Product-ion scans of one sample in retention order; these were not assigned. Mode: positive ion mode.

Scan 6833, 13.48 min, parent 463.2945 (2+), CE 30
446.276:5 246.172:12 158.117:32 149.023:5 142.122:12 140.144:5 127.076:12 123.080:5 116.108:11 115.075:5 113.060:5 111.081:5 109.066:5 98.097:5 97.065:5 89.060:65 88.076:4 85.102:5 83.050:100 81.071:3 71.195:6 71.086:7

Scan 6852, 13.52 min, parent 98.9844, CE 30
98.985:100 89.944:1 88.899:1 83.086:1 82.030:1 80.975:1 71.050:1 55.055:1

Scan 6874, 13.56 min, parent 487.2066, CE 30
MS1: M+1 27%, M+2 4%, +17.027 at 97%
207.084:7 206.082:100 160.076:2 148.039:22 134.097:5 59.050:16

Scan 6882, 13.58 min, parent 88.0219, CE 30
72.999:11 70.066:100 69.071:7 68.050:3 60.081:4 56.051:6

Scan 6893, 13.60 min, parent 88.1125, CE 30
72.999:13 72.045:3 70.066:100 69.071:4 68.050:3 60.082:5 56.050:2

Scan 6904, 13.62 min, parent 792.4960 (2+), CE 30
446.271:3 416.267:3 398.257:9 380.244:3 159.122:6 158.117:100 127.076:3 116.107:20 113.060:5

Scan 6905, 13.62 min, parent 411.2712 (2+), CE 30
159.121:5 158.117:67 127.076:4 126.127:2 116.108:16 115.075:6 113.060:4 98.097:8 89.060:3 84.053:5 83.050:100 81.071:2 72.082:5 59.050:2

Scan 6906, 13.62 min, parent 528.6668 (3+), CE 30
665.421:2 573.367:2 446.276:3 416.261:7 398.252:7 380.240:2 159.122:8 158.118:100 142.122:2 127.074:3 116.107:19 115.075:2 113.060:5

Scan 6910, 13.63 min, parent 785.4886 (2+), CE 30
603.383:3 591.392:5 446.273:5 416.267:3 398.258:8 380.242:3 159.121:6 158.117:100 127.076:4 116.107:19 113.060:5

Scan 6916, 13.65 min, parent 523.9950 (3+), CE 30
1360.429:2 1150.816:2 1139.860:2 591.386:6 573.380:5 446.276:2 416.263:9 398.253:5 380.247:3 261.338:2 159.121:7 158.118:100 140.142:2 127.076:5 116.107:17 113.060:4

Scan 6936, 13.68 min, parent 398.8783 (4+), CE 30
1203.113:5 1202.124:5 1176.108:7 1175.101:9 1089.985:3 1088.996:3 1063.975:9 1062.951:15 951.840:4 950.835:13 923.815:3 658.619:5 658.122:8 657.626:8 602.549:4 602.056:10 601.553:18 545.988:6 545.493:8 485.458:3 141.147:10 140.143:100

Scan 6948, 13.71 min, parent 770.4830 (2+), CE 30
735.407:2 398.253:6 159.121:8 158.117:100 140.144:3 129.102:2 127.076:5 116.108:24 113.060:6

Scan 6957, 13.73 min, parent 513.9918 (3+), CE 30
1398.076:3 591.386:6 446.276:3 428.571:2 398.254:3 266.940:2 194.300:2 163.950:2 159.121:6 158.117:100 142.122:4 130.312:2 127.076:5 125.095:2 123.080:3 116.108:18 113.060:5

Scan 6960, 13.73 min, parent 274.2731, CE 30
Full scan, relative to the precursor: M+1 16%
274.273:100 256.264:3 241.200:2 193.124:2 163.148:1 121.101:1 111.081:2 109.101:2 106.087:2 99.044:2 95.086:2 88.076:1 83.086:2 71.086:2 57.070:2

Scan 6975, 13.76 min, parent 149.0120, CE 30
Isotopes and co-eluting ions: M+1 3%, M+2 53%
97.735:17 84.960:100 70.317:51 69.556:12 66.266:14 61.682:14 61.121:13

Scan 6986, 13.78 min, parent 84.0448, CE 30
84.045:100 71.952:1 71.104:1 56.050:22 55.055:13

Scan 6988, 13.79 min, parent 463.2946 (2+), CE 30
247.174:2 246.171:19 158.118:8 142.123:21 127.075:7 116.107:7 115.076:5 99.081:3 98.097:2 89.060:53 85.029:2 84.053:4 83.050:100 81.071:3

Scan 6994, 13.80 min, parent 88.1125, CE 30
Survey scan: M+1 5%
72.999:11 72.045:4 70.066:100 69.071:3 68.050:2 60.082:4 56.051:5

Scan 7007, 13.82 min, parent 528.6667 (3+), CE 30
665.429:3 446.271:4 398.253:2 159.122:9 158.117:100 142.122:3 127.076:4 116.107:20 115.075:2 113.060:5

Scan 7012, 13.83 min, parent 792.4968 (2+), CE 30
446.272:5 398.258:3 159.121:8 158.117:100 142.122:3 127.076:4 116.107:22 113.060:5

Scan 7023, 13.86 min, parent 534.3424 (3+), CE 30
624.852:4 398.254:3 239.065:3 169.085:3 168.779:4 159.120:7 158.118:100 127.074:3 123.080:4 116.107:17 113.059:5

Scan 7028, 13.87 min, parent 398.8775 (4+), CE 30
1333.702:3 1203.113:3 1202.124:4 1176.069:7 1175.073:12 1090.975:3 1089.985:3 1063.975:7 1062.962:12 951.840:5 950.839:11 658.122:10 657.610:8 602.549:3 602.056:13 601.551:11 545.988:5 545.485:10 485.458:3 448.079:3 141.145:7 140.143:100

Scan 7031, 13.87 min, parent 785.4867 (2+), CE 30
603.386:3 591.380:3 446.272:9 398.258:3 159.121:7 158.117:100 142.122:2 127.076:4 116.107:20 113.060:5

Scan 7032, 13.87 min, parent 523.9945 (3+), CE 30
592.397:2 591.384:8 573.380:2 446.277:5 416.262:3 398.253:2 159.120:7 158.118:100 142.122:3 127.074:3 116.107:23 113.060:5

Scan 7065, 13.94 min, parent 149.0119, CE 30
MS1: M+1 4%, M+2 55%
121.029:100 84.960:86 50.927:21

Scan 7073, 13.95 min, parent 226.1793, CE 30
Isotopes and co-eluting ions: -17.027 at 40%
226.179:100 208.168:13 198.100:23 197.096:20 181.158:20 180.175:94 163.148:50 151.149:12 149.132:19 135.118:20 123.117:18 121.101:18 109.101:41 107.086:30 97.102:24 95.086:40 83.086:41 81.071:38 73.040:19 69.071:23 57.071:15 55.055:12

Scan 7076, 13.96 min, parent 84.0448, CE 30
84.045:100 71.952:1 56.966:1 56.050:20 55.055:16

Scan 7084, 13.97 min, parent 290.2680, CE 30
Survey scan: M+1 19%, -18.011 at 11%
290.268:100 272.259:2 243.253:1 242.248:21 219.175:1 169.087:2 127.076:1 122.081:7 118.087:2 109.101:1 106.087:1 101.060:1 88.076:1 86.061:1 85.102:1 74.061:4 71.086:1 70.891:1 69.071:1 58.066:3 57.071:2 56.050:2

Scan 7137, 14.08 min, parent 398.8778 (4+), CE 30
1176.108:6 1175.075:9 1089.985:5 1064.963:3 1063.975:9 1062.952:14 951.840:4 950.838:7 671.617:3 671.122:5 658.122:7 657.626:9 615.057:5 602.563:6 602.056:13 601.556:14 545.988:4 545.493:8 485.458:3 141.145:9 140.143:100 119.085:8

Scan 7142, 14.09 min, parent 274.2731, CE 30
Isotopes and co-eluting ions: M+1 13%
274.273:100 256.264:3 212.238:2 211.134:1 193.121:1 163.148:1 116.071:1 113.060:1 111.985:1 109.101:1 107.086:1 106.087:2 102.091:1 95.085:1 88.076:1 83.087:1 81.071:1 71.086:1 62.061:1 57.070:2 55.055:1

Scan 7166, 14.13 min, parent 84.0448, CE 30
84.045:100 71.952:1 56.966:1 56.050:22 55.055:15

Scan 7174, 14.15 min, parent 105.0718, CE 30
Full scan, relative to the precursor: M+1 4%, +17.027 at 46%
105.070:35 91.057:100 90.060:8 73.046:62 60.082:18 53.040:6

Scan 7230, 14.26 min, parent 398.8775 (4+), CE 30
1202.084:4 1176.108:10 1175.075:10 1063.975:10 1062.945:20 951.840:4 950.838:8 811.688:4 672.129:4 671.617:4 671.122:7 658.619:4 658.122:8 657.626:9 615.057:5 602.563:5 602.059:9 601.550:15 545.493:8 141.147:9 140.143:100 119.085:5

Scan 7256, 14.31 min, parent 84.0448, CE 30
84.045:100 71.952:1 56.050:21 55.055:13 53.039:1

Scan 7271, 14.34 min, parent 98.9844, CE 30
98.984:100 95.935:1 83.086:1 81.071:1 71.050:1 70.066:1 69.034:1 58.029:1 56.050:1 55.055:1 53.040:1

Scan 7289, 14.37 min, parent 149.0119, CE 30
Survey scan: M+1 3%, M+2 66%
121.029:35 105.035:18 90.956:13 84.960:100 69.014:13

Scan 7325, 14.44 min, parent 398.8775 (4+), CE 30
1229.135:3 1202.084:4 1177.103:3 1176.108:8 1175.114:6 1090.975:4 1063.975:10 1062.937:13 951.840:4 950.838:10 671.617:4 671.122:4 658.121:14 657.610:11 602.549:4 602.057:13 601.552:17 545.988:4 545.493:7 485.123:4 141.147:4 140.143:100

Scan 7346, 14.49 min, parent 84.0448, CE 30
84.045:100 71.952:1 56.966:1 56.050:22 55.055:13

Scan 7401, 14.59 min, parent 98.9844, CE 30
98.984:100 83.086:1 72.046:1 71.050:2 70.066:1 58.066:1 55.055:1

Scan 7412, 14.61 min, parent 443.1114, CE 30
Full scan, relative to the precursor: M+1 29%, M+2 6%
443.110:22 426.106:5 425.100:20 334.081:13 333.075:100 137.023:29 89.060:3

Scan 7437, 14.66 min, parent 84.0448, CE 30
84.045:100 67.055:1 56.050:20 55.055:14

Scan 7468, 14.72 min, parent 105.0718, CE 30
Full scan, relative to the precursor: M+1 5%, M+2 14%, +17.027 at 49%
105.070:21 91.057:100 90.060:6 73.046:65 72.938:5 71.047:7 60.082:24 58.066:4

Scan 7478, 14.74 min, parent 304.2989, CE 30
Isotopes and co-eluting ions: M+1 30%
304.299:100 254.807:1 213.242:2 212.238:19 189.127:2 175.015:1 121.101:2 113.097:2 111.118:7 101.060:1 95.086:2 92.058:2 91.055:21 81.071:2 69.071:1 58.066:8 57.071:3 55.055:1

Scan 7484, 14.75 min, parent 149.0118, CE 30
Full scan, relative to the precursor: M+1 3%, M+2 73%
136.112:14 121.028:22 84.961:100

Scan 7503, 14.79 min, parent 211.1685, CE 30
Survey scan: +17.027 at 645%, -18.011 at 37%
211.166:100 193.160:16 175.149:11 168.175:17 151.149:26 135.118:11 133.101:10 123.080:12 113.060:9 111.081:14 109.101:40 107.086:10 97.102:25 95.086:42 85.029:63 83.086:22 81.071:20 71.050:9 69.071:17 67.055:10 57.071:13 55.055:10

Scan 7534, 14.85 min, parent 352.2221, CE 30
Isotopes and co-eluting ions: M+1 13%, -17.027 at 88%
248.173:8 247.168:100 219.175:19 123.080:3 121.101:2 95.086:3

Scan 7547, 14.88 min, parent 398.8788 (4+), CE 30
1203.113:7 1176.069:6 1175.075:9 1089.985:6 1064.963:5 1063.975:10 1062.953:19 951.840:5 950.838:9 671.122:5 658.122:6 657.626:7 602.563:6 602.059:10 601.555:16 546.001:8 545.493:8 141.147:10 140.143:100 123.080:7 121.028:6 119.085:5

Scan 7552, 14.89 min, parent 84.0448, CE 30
84.045:100 73.055:1 56.966:1 56.050:21 55.055:15

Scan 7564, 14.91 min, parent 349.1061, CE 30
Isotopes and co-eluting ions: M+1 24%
349.106:22 333.076:2 332.098:13 331.095:100 307.097:6 290.090:2 289.085:24 170.074:3 169.085:2 136.063:5 69.928:5

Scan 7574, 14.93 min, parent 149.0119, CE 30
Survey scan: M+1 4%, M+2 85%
121.029:25 95.888:14 84.961:100

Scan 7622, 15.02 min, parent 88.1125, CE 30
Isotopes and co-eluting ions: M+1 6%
72.999:16 70.066:100 69.071:2 60.082:6 56.050:5

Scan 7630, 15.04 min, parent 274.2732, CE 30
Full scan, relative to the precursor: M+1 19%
274.273:100 256.209:5 239.128:2 211.207:2 193.121:2 165.165:2 137.131:2 123.117:3 113.097:2 109.101:5 101.060:2 97.102:5 95.865:1 95.086:4 88.076:1 83.086:3 81.071:2 71.086:4 69.071:3 64.065:1 57.070:5

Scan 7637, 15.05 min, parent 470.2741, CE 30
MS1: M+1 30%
379.174:5 324.116:9 323.112:100 295.117:21 219.175:17 217.070:3 205.123:3 175.061:21 163.111:4 149.059:13 107.049:19

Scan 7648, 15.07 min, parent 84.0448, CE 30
84.045:100 71.952:1 57.053:1 56.050:21 55.055:15

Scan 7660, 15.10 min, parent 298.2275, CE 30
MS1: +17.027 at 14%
282.052:4 239.237:3 169.074:12 168.074:69 167.070:60 151.064:12 150.064:100 149.059:92 123.117:3 111.117:3 109.055:4 108.053:64 107.049:92 97.102:4 95.087:4 83.086:4 81.071:3 73.040:15 70.098:3 69.071:3 58.074:8 57.071:28

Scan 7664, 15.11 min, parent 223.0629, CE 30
223.063:13 207.033:4 163.111:4 149.059:11 121.066:3 108.053:3 107.049:100 57.071:14

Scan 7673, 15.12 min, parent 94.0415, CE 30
91.055:28 69.929:100 67.055:51 61.029:33 53.039:27

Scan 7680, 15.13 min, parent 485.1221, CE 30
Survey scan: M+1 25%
485.123:4 443.110:4 427.119:3 411.115:3 410.113:22 409.107:100 391.078:3 333.076:9 179.033:4 140.144:2 121.029:14 58.066:3

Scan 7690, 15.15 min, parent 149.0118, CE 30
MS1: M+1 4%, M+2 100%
121.029:27 107.049:100 84.960:88

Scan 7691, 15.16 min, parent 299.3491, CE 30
299.350:100 285.031:2 283.051:3 250.154:4 245.226:2 186.223:2 158.191:2 133.101:1 129.055:2 123.117:2 111.117:2 109.102:3 107.086:2 97.102:4 95.086:3 89.060:1 83.086:4 81.071:2 71.086:2 69.071:4 57.070:3 55.055:1

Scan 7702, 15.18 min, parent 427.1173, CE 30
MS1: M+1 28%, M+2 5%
427.118:56 410.112:9 409.106:54 334.080:5 333.075:43 122.031:4 121.029:100

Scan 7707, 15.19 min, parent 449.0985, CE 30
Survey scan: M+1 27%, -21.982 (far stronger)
352.867:30 252.303:29 149.023:54 133.065:100 121.101:45 109.101:36 106.065:98 95.086:59 89.060:36 85.102:55 81.071:32 74.097:47 69.071:33 57.071:44

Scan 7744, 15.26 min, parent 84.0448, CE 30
84.045:100 71.952:1 56.050:22 55.055:15 53.003:1

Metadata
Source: Homo sapiens
Instrument: Agilent 6545 QTOF
Genotype: KDM2B knockdown (shKDM2B)
Extract: 80% methanol
Strain: MDA-MB-231
Material: breast cancer cells
Run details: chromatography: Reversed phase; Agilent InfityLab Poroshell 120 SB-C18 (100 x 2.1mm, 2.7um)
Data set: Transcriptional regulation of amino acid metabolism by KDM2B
